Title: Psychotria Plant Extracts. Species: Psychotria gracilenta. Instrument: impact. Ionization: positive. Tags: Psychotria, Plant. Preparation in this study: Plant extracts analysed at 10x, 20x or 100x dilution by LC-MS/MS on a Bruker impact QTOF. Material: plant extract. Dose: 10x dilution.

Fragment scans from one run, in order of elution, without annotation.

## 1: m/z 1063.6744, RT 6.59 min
LARGE (above 20% of base peak) at m/z 543.329; 544.331.
SMALL (below 20%) at m/z 196.993; 204.093; 220.057; 240.252; 299.075; 299.144; 325.192; 329.184; 374.224; 397.145; 404.213; 406.260; 415.985; 427.927; 428.182; 446.188; 447.261; 453.088; 496.700; 500.192; 503.724; 537.704; 540.318; 541.264; 541.333; 542.566; 544.240; 545.327; 546.350; 547.291; 633.286; 800.494; 800.983; 802.476.

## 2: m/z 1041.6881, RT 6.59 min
LARGE (above 20% of base peak) at m/z 421.304; 467.319; 485.328; 486.328.
SMALL (below 20%) at m/z 99.049; 101.978; 115.120; 135.086; 163.155; 173.133; 175.122; 189.162; 203.136; 215.178; 217.157; 218.163; 229.157; 231.174; 231.247; 233.152; 259.192; 276.135; 285.180; 340.147; 342.294; 370.280; 409.302; 419.295; 422.318; 434.789; 437.297; 449.301; 455.321; 503.340; 506.161; 768.695.

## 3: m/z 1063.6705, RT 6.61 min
LARGE (above 20% of base peak) at m/z 543.328; 544.334.
SMALL (below 20%) at m/z 148.086; 186.997; 219.111; 238.107; 245.154; 256.147; 280.124; 281.813; 289.296; 333.168; 358.073; 373.431; 404.301; 418.009; 485.326; 498.169; 514.177; 518.904; 526.836; 534.520; 541.241; 542.343; 543.008; 544.227; 580.138; 680.385; 734.373; 800.521; 809.041; 833.779; 912.181; 961.459; 1060.338; 1061.677.

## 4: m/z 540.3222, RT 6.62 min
LARGE (above 20% of base peak) at m/z 120.089; 127.075; 147.124; 149.137; 155.077; 199.162; 201.166; 215.186; 222.025; 225.927; 244.952; 245.145; 256.221; 283.174; 296.335; 308.161; 320.960; 326.111; 335.038; 374.955; 411.169; 413.950; 422.289; 451.243; 455.111; 473.214; 476.258; 482.306; 495.228; 510.325; 522.792; 523.301; 531.318; 531.808; 532.309; 536.556.

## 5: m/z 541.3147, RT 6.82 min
LARGE (above 20% of base peak) at m/z 541.314.
SMALL (below 20%) at m/z 97.027; 116.066; 133.014; 147.112; 149.024; 150.965; 168.972; 195.060; 197.137; 208.958; 220.161; 231.138; 238.928; 245.129; 260.922; 264.089; 285.873; 286.173; 292.950; 296.102; 321.784; 338.142; 344.241; 366.034; 385.473; 429.910; 433.968; 443.162; 451.954; 454.937; 498.503; 511.330; 513.338; 517.857; 539.312.

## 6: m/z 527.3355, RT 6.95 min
LARGE (above 20% of base peak) at m/z 527.335.
SMALL (below 20%) at m/z 123.080; 163.048; 172.869; 174.138; 190.086; 190.918; 231.053; 232.153; 250.197; 254.811; 257.148; 259.160; 261.894; 286.240; 289.275; 318.025; 353.246; 367.757; 369.055; 370.793; 434.249; 437.087; 453.902; 463.145; 476.784; 483.336; 486.274; 488.717; 498.725; 510.546; 512.044; 518.192; 521.150; 525.635.

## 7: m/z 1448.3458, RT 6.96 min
LARGE (above 20% of base peak) at m/z 527.333; 528.332.
SMALL (below 20%) at m/z 193.014; 218.037; 245.126; 251.095; 270.977; 279.212; 377.457; 389.480; 406.116; 437.953; 478.062; 484.345; 493.087; 525.193; 525.434; 527.663; 529.341; 529.420; 529.851; 533.904; 545.354; 677.118; 700.160; 717.754; 747.413; 776.723; 863.773; 986.896; 1066.618; 1085.224; 1092.948; 1166.299; 1240.651; 1396.753.

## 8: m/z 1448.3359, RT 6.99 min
LARGE (above 20% of base peak) at m/z 527.333; 528.336.
SMALL (below 20%) at m/z 191.086; 250.185; 251.859; 262.919; 274.969; 319.123; 359.287; 370.016; 393.876; 405.202; 449.878; 466.768; 490.034; 527.435; 527.490; 527.595; 529.348; 529.801; 530.882; 531.391; 545.339; 651.776; 736.884; 763.980; 806.660; 823.610; 834.032; 877.385; 922.012; 943.985; 1006.393; 1020.980; 1072.959; 1183.635.

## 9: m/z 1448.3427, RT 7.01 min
LARGE (above 20% of base peak) at m/z 527.333; 528.334.
SMALL (below 20%) at m/z 193.825; 212.176; 292.759; 390.196; 407.131; 512.328; 520.774; 525.736; 525.773; 527.261; 527.440; 528.221; 529.339; 530.346; 530.383; 533.274; 546.254; 546.354; 547.366; 681.071; 705.020; 780.061; 835.965; 872.782; 944.980; 962.559; 967.387; 1020.453; 1087.291; 1139.613; 1184.539; 1187.205; 1227.194; 1296.006.

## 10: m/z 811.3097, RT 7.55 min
LARGE (above 20% of base peak) at m/z 425.135; 426.139.
SMALL (below 20%) at m/z 107.968; 120.001; 197.136; 244.949; 254.992; 283.878; 304.011; 338.651; 367.886; 385.750; 396.884; 409.158; 416.720; 421.218; 427.131; 428.129; 428.736; 429.131; 429.955; 486.910; 488.968; 512.265; 525.927; 530.515; 558.810; 558.889; 564.895; 607.446; 630.430; 644.742; 665.387; 668.898; 680.852; 687.850.

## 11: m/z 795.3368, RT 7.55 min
LARGE (above 20% of base peak) at m/z 409.160; 410.171; 411.180.
SMALL (below 20%) at m/z 178.052; 180.226; 235.122; 247.049; 248.933; 266.088; 272.772; 290.109; 306.062; 308.186; 314.666; 317.677; 374.936; 398.928; 404.441; 408.421; 408.992; 409.044; 409.503; 410.471; 411.154; 434.785; 466.140; 545.202; 545.900; 556.939; 560.764; 579.295; 616.846; 622.976; 636.335; 641.149; 686.399.

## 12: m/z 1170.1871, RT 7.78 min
LARGE (above 20% of base peak) at m/z 249.182; 943.992.
SMALL (below 20%) at m/z 107.948; 158.972; 167.900; 187.112; 198.915; 245.086; 250.185; 251.190; 252.191; 272.154; 302.105; 329.242; 452.254; 532.852; 537.267; 543.856; 605.050; 617.856; 661.727; 704.993; 722.738; 731.766; 732.557; 807.011; 877.875; 889.299; 909.749; 943.926; 944.990; 945.047; 994.873; 1040.334; 1086.963; 1117.443.

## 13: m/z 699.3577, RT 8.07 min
LARGE (above 20% of base peak) at m/z 537.307; 538.307; 699.355.
SMALL (below 20%) at m/z 111.004; 146.068; 158.967; 203.050; 217.928; 220.938; 226.963; 230.086; 242.104; 259.080; 263.235; 267.125; 331.181; 347.079; 347.105; 364.079; 365.114; 415.969; 420.981; 421.141; 427.186; 437.911; 453.851; 473.747; 479.482; 495.348; 514.200; 536.681; 539.293; 612.761; 634.414; 697.446; 697.483.

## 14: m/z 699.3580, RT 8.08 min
LARGE (above 20% of base peak) at m/z 537.301; 699.355.
SMALL (below 20%) at m/z 103.060; 154.972; 158.962; 203.051; 203.090; 217.097; 249.892; 259.086; 261.227; 261.720; 277.144; 310.054; 347.088; 360.147; 365.106; 367.115; 390.852; 406.380; 421.144; 437.203; 449.861; 470.818; 481.309; 499.075; 511.346; 526.297; 538.307; 546.443; 560.641; 596.872; 612.119; 653.682; 658.459; 696.878.

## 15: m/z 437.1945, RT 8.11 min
LARGE (above 20% of base peak) at m/z 437.193.
SMALL (below 20%) at m/z 101.927; 113.976; 134.998; 169.036; 175.035; 193.105; 207.029; 208.909; 213.119; 243.066; 249.203; 261.997; 293.812; 301.804; 329.224; 335.086; 358.687; 364.964; 377.198; 397.110; 421.054; 423.163.

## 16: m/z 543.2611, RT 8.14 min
LARGE (above 20% of base peak) at m/z 321.103; 322.105; 323.106; 509.276; 543.259.
SMALL (below 20%) at m/z 119.090; 121.930; 123.089; 132.952; 163.016; 165.902; 173.013; 190.036; 198.867; 215.028; 219.009; 239.021; 254.900; 295.099; 319.090; 319.937; 324.103; 325.115; 333.098; 354.902; 354.984; 362.076; 364.068; 402.193; 427.194; 444.165; 445.171; 451.010; 493.569; 511.277; 533.458.

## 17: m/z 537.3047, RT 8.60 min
LARGE (above 20% of base peak) at m/z 537.303.
SMALL (below 20%) at m/z 134.996; 154.851; 154.998; 167.019; 177.058; 186.147; 201.085; 203.052; 214.898; 215.137; 230.156; 269.096; 283.134; 290.998; 293.253; 331.152; 342.943; 355.228; 393.943; 407.199; 408.981; 420.157; 433.943; 435.341; 437.824; 459.815; 466.506; 475.316; 508.807; 528.377; 535.718.

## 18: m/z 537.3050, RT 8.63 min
LARGE (above 20% of base peak) at m/z 537.300.
SMALL (below 20%) at m/z 107.062; 108.078; 119.079; 147.031; 149.013; 156.036; 158.995; 182.997; 185.016; 195.035; 195.794; 203.049; 252.295; 259.075; 259.125; 274.949; 278.149; 312.167; 317.167; 333.735; 347.869; 375.258; 409.484; 430.702; 442.492; 486.981; 508.717; 512.666; 513.329; 514.610; 521.841; 532.162; 534.290; 535.284; 535.782.

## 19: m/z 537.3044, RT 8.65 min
LARGE (above 20% of base peak) at m/z 203.048; 537.303.
SMALL (below 20%) at m/z 97.972; 109.100; 147.035; 172.124; 177.063; 203.068; 252.883; 259.067; 275.051; 277.135; 279.063; 305.842; 322.988; 323.221; 349.951; 354.812; 358.978; 365.801; 369.197; 375.237; 376.862; 385.242; 385.898; 388.412; 409.033; 424.111; 440.029; 450.795; 482.997; 492.106; 494.958; 495.552; 534.488; 535.142.

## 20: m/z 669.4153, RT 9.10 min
LARGE (above 20% of base peak) at m/z 669.415.
SMALL (below 20%) at m/z 283.264; 287.200; 289.146; 315.174; 321.077; 325.816; 330.916; 339.992; 352.887; 353.852; 366.220; 367.085; 368.956; 372.708; 406.870; 408.807; 419.221; 420.295; 435.225; 463.244; 480.991; 489.729; 501.141; 529.772; 531.845; 547.025; 556.623; 570.086; 624.412; 647.757; 647.894; 651.216; 664.355; 666.501; 666.738.

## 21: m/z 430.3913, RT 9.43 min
LARGE (above 20% of base peak) at m/z 311.295; 312.299.
SMALL (below 20%) at m/z 97.099; 150.140; 169.021; 249.084; 261.858; 288.179; 299.199; 313.296; 318.369; 326.046; 368.226; 413.278; 415.291; 427.284; 428.342; 428.388.

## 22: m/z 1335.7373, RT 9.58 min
LARGE (above 20% of base peak) at m/z 272.144; 298.183; 318.139; 344.138; 362.139; 491.188; 493.200; 509.202; 544.309; 545.310; 560.221; 578.224; 579.223; 579.386; 678.455; 725.298; 752.438; 754.439.
SMALL (below 20%) at m/z 301.151; 346.134; 367.235; 434.179; 445.237; 452.324; 480.307; 485.225; 492.237; 510.206; 516.327; 580.219; 580.387; 596.241; 726.284; 727.323; 825.525; 916.990.

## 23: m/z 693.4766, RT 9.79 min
LARGE (above 20% of base peak) at m/z 693.473.
SMALL (below 20%) at m/z 119.877; 124.075; 167.008; 192.135; 200.951; 209.084; 288.919; 294.327; 325.098; 325.992; 328.826; 357.135; 371.160; 372.181; 376.838; 391.060; 426.897; 468.953; 496.198; 506.751; 518.490; 530.037; 537.311; 543.371; 547.201; 560.607; 562.805; 584.907; 586.048; 588.252; 589.890; 639.390; 642.897; 647.660; 690.628.

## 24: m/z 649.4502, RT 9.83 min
LARGE (above 20% of base peak) at m/z 649.448.
SMALL (below 20%) at m/z 107.087; 109.025; 128.068; 128.957; 151.073; 191.091; 197.133; 207.141; 265.987; 272.965; 285.227; 306.030; 306.887; 324.865; 324.897; 336.968; 351.207; 372.174; 383.825; 402.745; 493.206; 505.118; 521.750; 556.858; 562.428; 604.648; 619.652; 625.327; 629.870; 641.688; 642.353; 646.562.

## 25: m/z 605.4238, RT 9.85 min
LARGE (above 20% of base peak) at m/z 605.420.
SMALL (below 20%) at m/z 128.955; 222.164; 252.140; 258.910; 290.973; 296.979; 298.074; 326.884; 334.867; 335.191; 338.116; 371.153; 386.316; 397.256; 416.903; 437.856; 451.204; 456.356; 472.205; 481.375; 488.088; 497.183; 518.251; 524.226; 538.757; 540.518; 543.089; 554.873; 568.310.

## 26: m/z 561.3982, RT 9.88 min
LARGE (above 20% of base peak) at m/z 561.397.
SMALL (below 20%) at m/z 128.953; 133.030; 145.110; 151.146; 157.106; 201.163; 220.935; 238.937; 244.127; 251.852; 274.253; 286.978; 314.383; 337.063; 337.096; 338.980; 359.713; 359.879; 361.792; 362.955; 371.161; 390.797; 444.852; 453.045; 456.781; 458.838; 482.353; 500.709; 517.304; 544.956; 553.220; 553.341; 554.522; 559.430.

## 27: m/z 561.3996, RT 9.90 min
LARGE (above 20% of base peak) at m/z 561.396.
SMALL (below 20%) at m/z 120.051; 165.059; 185.937; 217.106; 223.159; 242.869; 288.876; 319.083; 336.070; 371.154; 374.982; 377.248; 401.671; 417.232; 447.302; 451.111; 461.155; 469.821; 474.960; 511.458; 517.358; 534.455; 538.290; 546.466; 551.381.

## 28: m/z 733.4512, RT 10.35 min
LARGE (above 20% of base peak) at m/z 455.219; 519.293; 733.449.
SMALL (below 20%) at m/z 95.051; 97.031; 107.095; 130.063; 130.986; 149.132; 151.149; 163.114; 174.133; 185.036; 197.167; 204.053; 214.169; 232.141; 237.144; 271.193; 277.884; 301.223; 329.228; 337.184; 339.666; 369.029; 395.224; 421.144; 426.029; 431.165; 467.198; 496.802; 514.434; 519.557; 520.290; 571.409; 669.447.

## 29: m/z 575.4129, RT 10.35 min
LARGE (above 20% of base peak) at m/z 575.414.
SMALL (below 20%) at m/z 198.965; 220.935; 226.957; 275.870; 307.152; 309.851; 316.193; 321.099; 345.283; 348.791; 363.009; 368.773; 379.668; 398.805; 420.859; 467.187; 467.236; 469.200; 480.672; 484.139; 508.147; 521.273; 528.505; 543.271; 546.128; 547.151; 554.729.

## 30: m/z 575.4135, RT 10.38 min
LARGE (above 20% of base peak) at m/z 575.416.
SMALL (below 20%) at m/z 227.125; 242.956; 297.899; 301.216; 312.290; 319.183; 347.813; 370.870; 371.164; 372.174; 373.146; 489.130; 492.278.

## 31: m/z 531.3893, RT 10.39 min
LARGE (above 20% of base peak) at m/z 531.385.
SMALL (below 20%) at m/z 118.010; 145.033; 147.112; 185.195; 197.136; 220.935; 233.069; 288.981; 292.895; 311.288; 319.144; 367.046; 387.025; 388.271; 399.195; 413.209; 476.697; 522.632; 527.233; 528.999.

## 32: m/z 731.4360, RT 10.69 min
LARGE (above 20% of base peak) at m/z 453.214; 731.435.
SMALL (below 20%) at m/z 116.040; 130.156; 159.120; 191.100; 203.145; 226.948; 243.083; 260.052; 276.853; 291.157; 323.203; 335.250; 335.286; 392.885; 418.384; 420.826; 427.191; 454.218; 456.514; 475.273; 490.792; 497.317; 519.286; 520.288; 521.314; 527.805; 562.873; 563.288; 582.730; 605.153; 612.209; 681.336; 710.956; 729.350.

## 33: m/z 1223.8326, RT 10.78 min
LARGE (above 20% of base peak) at m/z 623.409; 624.409; 625.413.
SMALL (below 20%) at m/z 200.956; 226.949; 276.267; 277.934; 291.871; 300.926; 324.256; 356.831; 371.196; 374.127; 403.969; 421.230; 435.162; 497.410; 502.122; 531.529; 567.011; 572.356; 588.389; 600.866; 605.393; 606.382; 609.336; 623.602; 623.925; 624.323; 626.421; 637.385; 664.884; 672.161; 733.403; 778.604; 1131.845.

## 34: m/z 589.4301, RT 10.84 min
LARGE (above 20% of base peak) at m/z 589.428.
SMALL (below 20%) at m/z 107.970; 127.035; 162.081; 215.987; 251.079; 262.229; 265.977; 269.106; 285.994; 315.093; 345.157; 363.164; 366.917; 385.172; 399.668; 457.253; 466.798; 519.180; 552.167; 555.859; 567.271; 587.129.

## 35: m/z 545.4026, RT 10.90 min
LARGE (above 20% of base peak) at m/z 545.397.
SMALL (below 20%) at m/z 104.107; 174.133; 174.938; 209.042; 220.134; 340.852; 371.054; 397.161; 413.187; 478.563; 498.289; 521.246; 527.426; 542.158.

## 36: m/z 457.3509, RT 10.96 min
LARGE (above 20% of base peak) at m/z 457.347.
SMALL (below 20%) at m/z 140.966; 185.133; 222.907; 223.159; 224.911; 241.847; 241.872; 322.903; 376.232; 387.182; 408.164; 415.361.

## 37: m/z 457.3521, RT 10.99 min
LARGE (above 20% of base peak) at m/z 457.351.
SMALL (below 20%) at m/z 151.110; 174.911; 213.026; 217.077; 257.727; 279.070; 295.189; 302.109; 325.220; 379.296.

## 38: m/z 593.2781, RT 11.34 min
LARGE (above 20% of base peak) at m/z 431.184; 432.184; 446.209; 447.212; 460.231; 461.228; 473.229; 491.198; 507.236; 533.259; 534.257; 593.279.
SMALL (below 20%) at m/z 263.155; 278.186; 368.169; 403.195; 433.209; 433.255; 434.250; 437.195; 445.200; 448.228; 450.241; 450.998; 459.219; 463.226; 476.232; 487.204; 487.319; 505.222; 506.227; 532.204; 535.252; 544.905; 563.211; 565.273.

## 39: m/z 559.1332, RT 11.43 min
LARGE (above 20% of base peak) at m/z 301.210; 559.130.
SMALL (below 20%) at m/z 199.147; 208.030; 209.032; 211.179; 223.055; 227.035; 228.050; 267.007; 274.972; 283.036; 283.713; 286.014; 287.126; 287.312; 289.021; 293.924; 301.071; 302.215; 305.115; 355.063; 357.140; 358.069; 370.195; 387.275; 406.123; 407.115; 473.283; 488.268; 496.846; 500.161; 504.166; 511.360; 535.242; 541.944.

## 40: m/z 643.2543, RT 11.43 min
LARGE (above 20% of base peak) at m/z 301.209; 643.252.
SMALL (below 20%) at m/z 121.015; 125.059; 130.074; 133.065; 137.007; 143.046; 153.007; 158.970; 181.111; 185.113; 213.886; 223.168; 233.115; 245.135; 252.864; 263.190; 303.154; 328.174; 353.721; 366.906; 369.200; 371.272; 391.320; 418.249; 496.598; 526.210; 542.232; 554.306; 555.220; 578.088; 599.325; 628.846; 636.696; 640.413.
